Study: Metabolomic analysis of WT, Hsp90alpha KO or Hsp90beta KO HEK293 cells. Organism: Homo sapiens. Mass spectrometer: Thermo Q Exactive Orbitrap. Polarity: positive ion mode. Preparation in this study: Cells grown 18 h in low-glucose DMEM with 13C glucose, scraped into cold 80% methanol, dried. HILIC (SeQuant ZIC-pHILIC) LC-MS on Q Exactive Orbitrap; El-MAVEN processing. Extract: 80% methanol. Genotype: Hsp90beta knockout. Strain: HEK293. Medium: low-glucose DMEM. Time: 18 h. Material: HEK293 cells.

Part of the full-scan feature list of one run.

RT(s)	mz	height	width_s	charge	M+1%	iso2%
647	159.076	2.5e6	8	1	8	-
647	309.129	2.2e6	13	1	12	2
647	331.111	1.1e6	7	1	12	-
647	198.085	8.1e5	7	-	-	-
647	399.144	7.6e5	12	1	18	-
648	130.159	2.0e6	5	-	-	-
649	186.077	1.4e6	5	-	-	-
650	206.055	3.8e6	21	1	5	-
650	262.050	2.6e6	8	1	4	4
651	389.121	1.9e6	7	1	12	-
651	353.123	9.8e5	9	-	-	-
651	297.588	4.6e5	6	-	-	-
651	378.124	4.3e5	6	-	-	-
651	847.181	3.8e5	7	1	23	-
651	294.580	3.4e5	5	-	-	-
652	536.153	9.4e5	12	-	-	-
652	427.106	7.2e5	7	-	-	-
652	395.160	6.2e5	13	-	-	-
654	531.136	3.7e6	13	1	19	13
654	98.984	4.9e5	7	-	-	-
654	184.045	4.7e5	16	-	-	-
654	572.187	3.9e5	7	-	-	-
654	534.146	3.1e5	12	-	-	-
655	561.195	4.8e5	7	-	-	-
656	367.139	1.9e8	15	1	11	2
656	348.070	3.8e6	17	1	13	12
656	184.062	1.7e6	19	-	-	-
656	353.087	9.8e5	17	1	11	-
656	81.045	9.5e5	33	-	-	-
656	641.738	6.1e5	7	2	53	-
656	110.285	3.8e5	13	-	-	-
657	550.205	7.9e6	11	1	17	4
657	83.060	2.9e6	21	-	-	-
657	733.270	9.2e5	8	1	25	-
657	91.783	4.0e5	9	-	-	-
657	135.001	3.2e5	11	-	-	-
658	184.087	1.4e6	20	-	-	-
658	367.120	1.2e6	14	-	-	-
658	184.091	7.7e5	12	-	-	-
658	86.096	3.3e5	15	-	-	-
660	130.159	2.3e6	20	-	-	-
660	367.163	1.4e6	15	-	-	-
660	857.288	3.8e5	8	-	-	-
660	886.811	3.4e5	8	-	-	-
660	540.003	3.1e5	13	-	-	-
661	184.073	7.1e8	22	1	6	1
661	185.070	2.4e6	21	-	-	-
661	166.026	5.4e5	31	-	-	-
661	367.170	5.0e5	15	-	-	-
661	91.783	4.7e5	7	-	-	-
662	125.000	1.6e6	20	-	-	-
662	674.222	4.6e5	12	-	-	-
662	187.080	3.5e5	16	-	-	-
663	184.089	7.1e5	16	-	-	-
663	184.100	5.8e5	13	-	-	-
664	184.065	4.4e6	14	-	-	-
664	148.060	2.0e6	4	-	-	-
665	156.042	3.4e6	16	1	4	-
665	428.179	9.7e5	11	1	24	-
667	339.108	4.5e6	14	1	10	-
668	308.090	8.5e7	16	1	11	4
668	491.156	7.6e6	18	-	-	-
669	84.044	6.3e5	5	-	-	-
669	245.113	5.3e5	16	-	-	-
669	233.059	3.5e5	14	-	-	-
670	308.106	4.2e5	14	-	-	-
671	615.174	2.3e6	14	1	24	11
671	492.160	1.5e6	16	1	14	-
671	179.048	6.1e5	19	-	-	-
672	114.091	9.1e5	205	-	-	-
672	798.239	6.1e5	13	-	-	-
674	131.053	2.2e6	5	-	-	-
674	637.156	3.8e5	16	-	-	-
675	102.128	4.6e6	54	-	-	-
675	130.044	3.2e5	7	-	-	-
676	102.055	3.5e6	7	-	-	-
676	84.044	3.1e6	6	1	9	7
676	148.054	1.6e6	6	-	-	-
676	148.065	1.2e6	5	-	-	-
677	513.139	1.3e6	24	-	-	-
678	148.060	3.0e8	14	1	9	10
678	130.050	4.9e7	14	1	6	6
678	171.076	3.7e6	15	1	11	9
678	156.077	2.0e6	11	-	-	-
678	125.071	6.4e5	76	-	-	-
678	295.113	4.9e5	13	-	-	-
680	84.044	3.5e6	9	1	8	6
680	149.058	1.3e6	13	1	18	6
680	152.074	8.9e5	14	-	-	-
680	131.034	5.8e5	14	-	-	-
680	477.160	4.9e5	14	-	-	-
681	262.050	1.4e6	24	-	-	-
681	80.049	5.1e5	84	-	-	-
682	231.097	7.3e5	13	1	16	-
682	441.147	6.6e5	13	1	18	17
682	148.071	4.1e5	13	-	-	-
682	601.178	3.7e5	12	-	-	-
682	435.127	3.6e5	12	-	-	-
682	353.108	3.6e5	18	-	-	-
683	330.072	3.1e6	34	1	12	4
